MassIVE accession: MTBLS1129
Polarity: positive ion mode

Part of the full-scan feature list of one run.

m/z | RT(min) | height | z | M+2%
611.054 | 3.79 | 7.3e3 | 3 | -
282.903 | 3.79 | 4.0e3 | - | -
612.706 | 3.79 | 3.6e3 | 3 | -
907.558 | 3.80 | 3.9e3 | 2 | -
626.064 | 3.80 | 7.8e3 | - | -
461.148 | 3.80 | 4.1e3 | - | -
929.569 | 3.80 | 3.3e3 | 2 | -
199.189 | 3.81 | 3.9e3 | - | -
626.399 | 3.81 | 3.8e3 | - | -
627.381 | 3.81 | 3.7e3 | 3 | -
640.405 | 3.82 | 7.3e3 | 3 | -
642.054 | 3.82 | 3.3e3 | 3 | -
219.896 | 3.82 | 3.2e3 | - | -
844.251 | 3.83 | 8.2e3 | - | -
844.451 | 3.83 | 7.5e3 | - | -
844.649 | 3.83 | 4.1e3 | - | -
204.176 | 3.83 | 3.7e3 | - | -
676.798 | 3.83 | 8.4e3 | 2 | -
844.052 | 3.83 | 6.8e3 | - | -
657.823 | 3.83 | 5.8e3 | 2 | -
315.179 | 3.83 | 3.7e3 | - | -
655.080 | 3.84 | 7.0e3 | 3 | -
914.486 | 3.84 | 3.8e3 | - | -
82.014 | 3.84 | 3.7e3 | - | -
656.732 | 3.84 | 3.5e3 | - | -
758.567 | 3.84 | 8.1e3 | - | -
669.755 | 3.85 | 6.3e3 | 3 | -
995.607 | 3.85 | 3.4e3 | 2 | -
866.861 | 3.86 | 4.7e3 | - | -
518.079 | 3.86 | 4.4e3 | - | -
519.320 | 3.86 | 3.4e3 | - | -
684.431 | 3.86 | 5.9e3 | 3 | -
517.833 | 3.86 | 4.7e3 | 2 | -
867.066 | 3.86 | 4.1e3 | - | -
866.667 | 3.86 | 3.8e3 | - | -
528.838 | 3.87 | 4.7e3 | 2 | -
239.966 | 3.87 | 1.1e4 | - | -
699.105 | 3.87 | 6.2e3 | 3 | -
529.091 | 3.87 | 5.0e3 | - | -
528.844 | 3.87 | 4.5e3 | - | -
61.008 | 3.87 | 3.7e3 | - | -
530.076 | 3.87 | 3.3e3 | 2 | -
530.324 | 3.87 | 3.3e3 | - | -
184.003 | 3.88 | 1.0e4 | - | -
118.065 | 3.88 | 7.4e3 | - | -
759.571 | 3.88 | 3.4e3 | - | -
540.096 | 3.88 | 6.4e3 | - | -
713.782 | 3.88 | 6.2e3 | 3 | -
539.845 | 3.88 | 5.3e3 | 2 | -
282.907 | 3.88 | 4.2e3 | - | -
541.333 | 3.88 | 3.4e3 | - | -
541.083 | 3.88 | 3.4e3 | 2 | -
130.967 | 3.89 | 1.6e4 | - | -
272.933 | 3.89 | 9.6e3 | - | -
142.976 | 3.89 | 2.3e4 | - | -
81.521 | 3.90 | 1.2e4 | - | -
550.851 | 3.90 | 6.6e3 | 2 | -
728.457 | 3.90 | 6.1e3 | 3 | -
552.339 | 3.90 | 4.4e3 | - | -
552.090 | 3.90 | 3.8e3 | 2 | -
561.859 | 3.90 | 7.2e3 | 2 | -
551.104 | 3.90 | 6.7e3 | 2 | -
257.979 | 3.90 | 6.3e3 | - | -
562.108 | 3.91 | 8.8e3 | - | -
124.086 | 3.91 | 5.8e3 | - | -
743.130 | 3.91 | 5.7e3 | 3 | -
563.348 | 3.91 | 5.2e3 | 1 | -
563.099 | 3.91 | 4.8e3 | 2 | -
573.115 | 3.92 | 9.8e3 | 2 | -
572.864 | 3.92 | 9.1e3 | 2 | -
574.353 | 3.92 | 6.5e3 | - | -
757.806 | 3.92 | 6.4e3 | 3 | -
574.103 | 3.92 | 5.6e3 | 2 | -
584.122 | 3.93 | 1.2e4 | 2 | -
583.873 | 3.93 | 1.0e4 | 2 | -
585.361 | 3.93 | 7.5e3 | - | -
772.482 | 3.93 | 6.3e3 | 3 | -
585.110 | 3.93 | 5.8e3 | 2 | -
579.868 | 3.93 | 3.3e3 | - | -
158.961 | 3.94 | 5.8e3 | - | -
171.993 | 3.94 | 3.6e3 | - | -
595.128 | 3.94 | 1.4e4 | - | -
594.878 | 3.94 | 1.2e4 | 2 | -
596.367 | 3.94 | 8.4e3 | - | -
596.118 | 3.94 | 8.1e3 | 2 | -
787.156 | 3.94 | 6.8e3 | 1 | 64
786.598 | 3.94 | 5.8e3 | - | -
595.629 | 3.94 | 4.7e3 | - | -
597.615 | 3.94 | 3.6e3 | - | -
590.872 | 3.94 | 3.5e3 | - | -
760.582 | 3.95 | 1.7e4 | - | -
782.565 | 3.95 | 6.8e3 | - | -
787.821 | 3.95 | 5.9e3 | - | -
606.136 | 3.95 | 1.9e4 | 2 | -
605.885 | 3.95 | 1.4e4 | 2 | -
607.125 | 3.95 | 8.3e3 | 2 | -
787.829 | 3.95 | 5.2e3 | - | -
601.879 | 3.95 | 4.3e3 | - | -
601.628 | 3.95 | 3.4e3 | 2 | -
607.874 | 3.95 | 3.3e3 | - | -
618.382 | 3.96 | 1.3e4 | - | -
607.376 | 3.96 | 1.0e4 | - | -
617.641 | 3.96 | 8.8e3 | - | -
801.829 | 3.96 | 7.8e3 | 3 | -
818.163 | 3.96 | 4.8e3 | 3 | -
803.490 | 3.96 | 4.7e3 | 3 | -
618.882 | 3.96 | 4.2e3 | - | -
608.369 | 3.96 | 3.2e3 | 2 | -
617.142 | 3.96 | 2.4e4 | - | -
616.890 | 3.96 | 2.0e4 | 2 | -
618.130 | 3.96 | 1.1e4 | 2 | -
816.507 | 3.96 | 9.6e3 | 3 | -
612.884 | 3.96 | 5.3e3 | - | -
619.627 | 3.96 | 4.9e3 | - | -
612.634 | 3.96 | 4.3e3 | 2 | -
256.954 | 3.96 | 3.5e3 | - | -
628.150 | 3.97 | 2.8e4 | - | -
627.898 | 3.97 | 2.1e4 | 2 | -
629.387 | 3.97 | 1.6e4 | 1 | -
629.137 | 3.97 | 1.3e4 | 2 | -
831.183 | 3.97 | 1.1e4 | 3 | -
628.651 | 3.97 | 9.4e3 | - | -
272.936 | 3.97 | 8.8e3 | - | -
832.831 | 3.97 | 5.5e3 | 3 | -
623.641 | 3.97 | 5.1e3 | 2 | -
507.115 | 3.97 | 4.4e3 | - | -
506.915 | 3.97 | 4.2e3 | - | -
502.722 | 3.97 | 3.4e3 | - | -
623.891 | 3.97 | 7.4e3 | - | -
629.887 | 3.97 | 4.6e3 | 2 | -
639.157 | 3.98 | 3.3e4 | - | -
638.904 | 3.98 | 2.6e4 | 2 | -
640.394 | 3.98 | 2.0e4 | - | -
640.142 | 3.98 | 1.6e4 | 2 | -
845.859 | 3.98 | 1.4e4 | 3 | -
639.656 | 3.98 | 1.2e4 | - | -
514.933 | 3.98 | 8.0e3 | - | -
634.897 | 3.98 | 8.0e3 | - | -
847.512 | 3.98 | 7.9e3 | 3 | -
515.923 | 3.98 | 7.8e3 | - | -
515.723 | 3.98 | 7.1e3 | 1 | -
640.894 | 3.98 | 5.8e3 | 2 | -
515.134 | 3.98 | 5.8e3 | - | -
514.732 | 3.98 | 5.8e3 | - | -
516.124 | 3.98 | 5.6e3 | - | -
511.527 | 3.98 | 4.7e3 | - | -
282.903 | 3.98 | 4.0e3 | - | -
506.129 | 3.98 | 3.6e3 | - | -
641.640 | 3.98 | 6.3e3 | - | -
634.647 | 3.98 | 5.2e3 | 2 | -
525.129 | 3.98 | 4.4e3 | - | -
516.918 | 3.98 | 4.3e3 | - | -
650.161 | 3.99 | 4.6e4 | - | -
649.911 | 3.99 | 3.1e4 | 2 | -
651.403 | 3.99 | 2.4e4 | - | -
860.535 | 3.99 | 1.9e4 | 3 | -
651.151 | 3.99 | 1.9e4 | 2 | -
650.663 | 3.99 | 1.5e4 | - | -
523.738 | 3.99 | 1.3e4 | - | -
524.726 | 3.99 | 1.3e4 | - | -
523.937 | 3.99 | 1.1e4 | - | -
524.527 | 3.99 | 1.1e4 | - | -
523.535 | 3.99 | 1.0e4 | - | -
524.930 | 3.99 | 9.4e3 | - | -
645.906 | 3.99 | 8.5e3 | - | -
862.186 | 3.99 | 8.3e3 | 3 | -
651.902 | 3.99 | 7.6e3 | 2 | -
645.651 | 3.99 | 6.3e3 | 2 | -
520.330 | 3.99 | 6.3e3 | - | -
231.910 | 3.99 | 6.1e3 | - | -
525.719 | 3.99 | 5.4e3 | - | -
520.532 | 3.99 | 5.1e3 | - | -
520.130 | 3.99 | 4.6e3 | - | -
524.134 | 3.99 | 4.4e3 | - | -
660.920 | 3.99 | 3.8e4 | 2 | -
662.406 | 3.99 | 3.0e4 | 1 | -
652.647 | 3.99 | 9.1e3 | - | -
533.934 | 3.99 | 6.5e3 | - | -
656.657 | 3.99 | 6.5e3 | 2 | -
525.521 | 3.99 | 5.1e3 | - | -
529.925 | 3.99 | 5.0e3 | - | -
530.326 | 3.99 | 4.9e3 | - | -
525.925 | 3.99 | 4.1e3 | - | -
658.149 | 3.99 | 3.7e3 | - | -
521.120 | 3.99 | 3.4e3 | - | -
657.411 | 3.99 | 3.4e3 | - | -
521.523 | 3.99 | 3.4e3 | - | -
532.543 | 4.00 | 2.2e4 | - | -
875.210 | 4.00 | 2.1e4 | 3 | -
662.155 | 4.00 | 2.1e4 | 2 | -
533.534 | 4.00 | 1.8e4 | - | -
533.330 | 4.00 | 1.6e4 | - | -
532.741 | 4.00 | 1.5e4 | - | -
532.343 | 4.00 | 1.5e4 | - | -
533.733 | 4.00 | 1.3e4 | - | -
656.911 | 4.00 | 1.2e4 | - | -
876.864 | 4.00 | 1.1e4 | 3 | -
662.908 | 4.00 | 1.0e4 | 2 | -
529.137 | 4.00 | 9.6e3 | - | -
534.527 | 4.00 | 9.5e3 | - | -
542.738 | 4.00 | 8.8e3 | - | -
528.936 | 4.00 | 7.5e3 | - | -
530.127 | 4.00 | 7.4e3 | 1 | -
532.945 | 4.00 | 6.9e3 | - | -
529.337 | 4.00 | 6.7e3 | - | -
534.729 | 4.00 | 5.2e3 | - | -
668.421 | 4.00 | 3.9e3 | - | -
810.602 | 4.00 | 3.8e3 | - | -
208.943 | 4.00 | 3.5e3 | - | -
677.655 | 4.00 | 3.4e3 | - | -
529.536 | 4.00 | 3.3e3 | - | -
878.516 | 4.00 | 3.3e3 | 3 | -
673.414 | 4.00 | 3.7e4 | 1 | -
541.348 | 4.00 | 3.3e4 | - | -
889.887 | 4.00 | 2.8e4 | 3 | -
673.161 | 4.00 | 2.8e4 | 2 | -
542.338 | 4.00 | 2.6e4 | - | -
672.676 | 4.00 | 2.4e4 | - | -
541.548 | 4.00 | 2.3e4 | - | -
541.147 | 4.00 | 2.3e4 | - | -
542.137 | 4.00 | 2.0e4 | - | -
542.539 | 4.00 | 1.9e4 | - | -
891.537 | 4.00 | 1.5e4 | 3 | -
667.917 | 4.00 | 1.3e4 | - | -
673.915 | 4.00 | 1.3e4 | 2 | -
537.941 | 4.00 | 1.2e4 | - | -
663.654 | 4.00 | 1.1e4 | - | -
543.332 | 4.00 | 1.1e4 | - | -
541.748 | 4.00 | 1.1e4 | - | -
668.168 | 4.00 | 1.0e4 | - | -
543.133 | 4.00 | 9.9e3 | - | -
538.932 | 4.00 | 8.9e3 | - | -
537.740 | 4.00 | 8.9e3 | - | -
538.143 | 4.00 | 8.7e3 | - | -
543.534 | 4.00 | 8.2e3 | - | -
684.420 | 4.01 | 4.2e4 | - | -
551.142 | 4.01 | 3.8e4 | 1 | -
549.952 | 4.01 | 3.5e4 | - | -
904.560 | 4.01 | 3.5e4 | 3 | -
550.354 | 4.01 | 3.3e4 | - | -
550.942 | 4.01 | 3.1e4 | - | -
684.170 | 4.01 | 2.9e4 | 2 | -
683.682 | 4.01 | 2.9e4 | - | -
551.344 | 4.01 | 2.8e4 | - | -
906.212 | 4.01 | 1.8e4 | 3 | -
550.554 | 4.01 | 1.6e4 | - | -
678.922 | 4.01 | 1.5e4 | - | -
684.923 | 4.01 | 1.4e4 | - | -
674.658 | 4.01 | 1.3e4 | - | -
551.545 | 4.01 | 1.2e4 | - | -
546.948 | 4.01 | 1.2e4 | - | -
546.546 | 4.01 | 1.1e4 | - | -
678.672 | 4.01 | 8.7e3 | 2 | -
547.535 | 4.01 | 8.0e3 | - | -
547.937 | 4.01 | 7.6e3 | - | -
547.148 | 4.01 | 6.4e3 | - | -
541.943 | 4.01 | 6.0e3 | - | -
893.522 | 4.01 | 4.4e3 | - | -
688.417 | 4.01 | 3.8e3 | - | -
677.395 | 4.01 | 3.6e3 | - | -
101.951 | 4.01 | 8.2e3 | - | -
694.688 | 4.02 | 4.0e4 | - | -
555.552 | 4.02 | 2.2e4 | - | -
555.753 | 4.02 | 1.9e4 | - | -
560.348 | 4.02 | 1.7e4 | - | -
546.746 | 4.02 | 1.5e4 | - | -
685.668 | 4.02 | 1.4e4 | - | -
551.938 | 4.02 | 1.2e4 | - | -
685.415 | 4.02 | 1.1e4 | 2 | -
547.737 | 4.02 | 1.0e4 | - | -
560.549 | 4.02 | 7.1e3 | - | -
572.345 | 4.02 | 6.7e3 | - | -
550.750 | 4.02 | 6.0e3 | - | -
907.867 | 4.02 | 5.1e3 | 3 | -
670.409 | 4.02 | 4.3e3 | - | -
919.236 | 4.03 | 4.3e4 | 3 | -
559.747 | 4.03 | 4.1e4 | - | -
560.152 | 4.03 | 4.0e4 | - | -
695.176 | 4.03 | 3.7e4 | 2 | -
568.162 | 4.03 | 3.6e4 | - | -
559.359 | 4.03 | 2.7e4 | - | -
564.558 | 4.03 | 2.3e4 | - | -
920.889 | 4.03 | 2.2e4 | 3 | -
695.928 | 4.03 | 1.9e4 | - | -
560.743 | 4.03 | 1.8e4 | - | -
689.929 | 4.03 | 1.6e4 | - | -
696.923 | 4.03 | 1.4e4 | - | -
555.351 | 4.03 | 1.4e4 | - | -
556.542 | 4.03 | 1.4e4 | - | -
559.558 | 4.03 | 1.1e4 | - | -
569.352 | 4.03 | 1.1e4 | - | -
689.680 | 4.03 | 1.1e4 | 2 | -
564.758 | 4.03 | 1.0e4 | - | -
556.343 | 4.03 | 1.0e4 | - | -
556.745 | 4.03 | 9.8e3 | 1 | -
555.955 | 4.03 | 9.0e3 | - | -
581.151 | 4.03 | 8.6e3 | - | -
701.437 | 4.03 | 7.9e3 | - | -
922.541 | 4.03 | 6.7e3 | 3 | -
570.530 | 4.03 | 6.3e3 | - | -
697.176 | 4.03 | 5.4e3 | - | -
699.410 | 4.03 | 4.9e3 | - | -
926.545 | 4.03 | 4.8e3 | - | -
699.659 | 4.03 | 4.4e3 | - | -
691.170 | 4.03 | 4.2e3 | - | -
282.903 | 4.03 | 4.1e3 | - | -
928.913 | 4.03 | 4.0e3 | - | -
705.696 | 4.03 | 4.6e4 | - | -
706.183 | 4.03 | 4.5e4 | 2 | -
569.752 | 4.03 | 3.5e4 | - | -
564.355 | 4.03 | 3.1e4 | - | -
577.958 | 4.03 | 3.1e4 | 1 | -
935.565 | 4.03 | 2.9e4 | 3 | -
569.547 | 4.03 | 2.6e4 | - | -
569.156 | 4.03 | 2.5e4 | - | -
706.932 | 4.03 | 2.3e4 | 2 | -
700.935 | 4.03 | 2.1e4 | - | -
565.346 | 4.03 | 1.9e4 | 1 | -
696.674 | 4.03 | 1.7e4 | - | -
568.365 | 4.03 | 1.6e4 | - | -
565.549 | 4.03 | 1.4e4 | - | -
700.683 | 4.03 | 1.2e4 | 2 | -
580.952 | 4.03 | 1.1e4 | - | -
562.946 | 4.03 | 9.2e3 | - | -
590.155 | 4.03 | 8.7e3 | - | -
937.221 | 4.03 | 8.1e3 | 3 | -
721.668 | 4.03 | 7.4e3 | - | -
712.445 | 4.03 | 7.1e3 | - | -
563.146 | 4.03 | 5.8e3 | - | -
399.770 | 4.03 | 5.6e3 | - | -
692.424 | 4.03 | 5.4e3 | - | -
941.213 | 4.03 | 5.2e3 | - | -
576.969 | 4.04 | 4.6e4 | - | -
578.555 | 4.04 | 4.0e4 | - | -
950.238 | 4.04 | 3.9e4 | 3 | -
573.163 | 4.04 | 3.6e4 | - | -
578.353 | 4.04 | 3.3e4 | - | -
717.941 | 4.04 | 2.8e4 | 2 | -
573.362 | 4.04 | 2.8e4 | - | -
572.962 | 4.04 | 2.6e4 | - | -
711.944 | 4.04 | 2.3e4 | - | -
573.952 | 4.04 | 1.5e4 | - | -
573.566 | 4.04 | 1.5e4 | - | -
574.355 | 4.04 | 1.5e4 | - | -
589.955 | 4.04 | 1.2e4 | - | -
578.160 | 4.04 | 1.2e4 | - | -
557.545 | 4.04 | 8.3e3 | - | -
571.952 | 4.04 | 7.2e3 | - | -
710.411 | 4.04 | 7.0e3 | 2 | -
708.183 | 4.04 | 7.0e3 | - | -
955.896 | 4.04 | 6.3e3 | - | -
570.329 | 4.04 | 4.7e3 | - | -
581.969 | 4.04 | 4.5e4 | - | -
964.916 | 4.04 | 4.2e4 | 3 | -
586.766 | 4.04 | 4.2e4 | - | -
582.169 | 4.04 | 3.5e4 | - | -
728.947 | 4.04 | 3.1e4 | 2 | -
578.755 | 4.04 | 2.9e4 | - | -
581.765 | 4.04 | 2.7e4 | - | -
718.686 | 4.04 | 2.6e4 | - | -
582.957 | 4.04 | 2.4e4 | 1 | -
574.155 | 4.04 | 2.2e4 | - | -
577.169 | 4.04 | 2.0e4 | - | -
582.366 | 4.04 | 1.9e4 | - | -
586.966 | 4.04 | 1.6e4 | - | -
966.568 | 4.04 | 1.6e4 | 3 | -
598.761 | 4.04 | 1.5e4 | - | -
952.222 | 4.04 | 1.4e4 | 3 | -
575.155 | 4.04 | 1.4e4 | - | -
711.691 | 4.04 | 1.3e4 | 2 | -
598.561 | 4.04 | 1.1e4 | - | -
953.873 | 4.04 | 9.0e3 | 3 | -
721.420 | 4.04 | 8.9e3 | 2 | -
939.202 | 4.04 | 8.7e3 | - | -
583.359 | 4.04 | 8.0e3 | - | -
719.916 | 4.04 | 6.4e3 | - | -
712.917 | 4.04 | 6.2e3 | - | -
979.590 | 4.05 | 4.6e4 | 3 | -
594.778 | 4.05 | 3.4e4 | - | -
729.689 | 4.05 | 2.7e4 | - | -
722.949 | 4.05 | 2.7e4 | - | -
591.963 | 4.05 | 2.4e4 | - | -
585.972 | 4.05 | 2.4e4 | - | -
591.564 | 4.05 | 2.1e4 | - | -
582.759 | 4.05 | 1.9e4 | - | -
595.768 | 4.05 | 1.9e4 | - | -
583.160 | 4.05 | 1.8e4 | - | -
607.566 | 4.05 | 1.8e4 | - | -
587.761 | 4.05 | 1.5e4 | - | -
722.695 | 4.05 | 1.4e4 | 2 | -
580.557 | 4.05 | 1.4e4 | - | -
607.765 | 4.05 | 1.1e4 | - | -
571.750 | 4.05 | 1.0e4 | - | -
592.167 | 4.05 | 1.0e4 | - | -
732.173 | 4.05 | 9.8e3 | - | -
968.218 | 4.05 | 9.7e3 | 3 | -
734.461 | 4.05 | 9.3e3 | - | -
730.193 | 4.05 | 8.7e3 | - | -
970.571 | 4.05 | 8.4e3 | - | -
599.147 | 4.05 | 8.1e3 | - | -
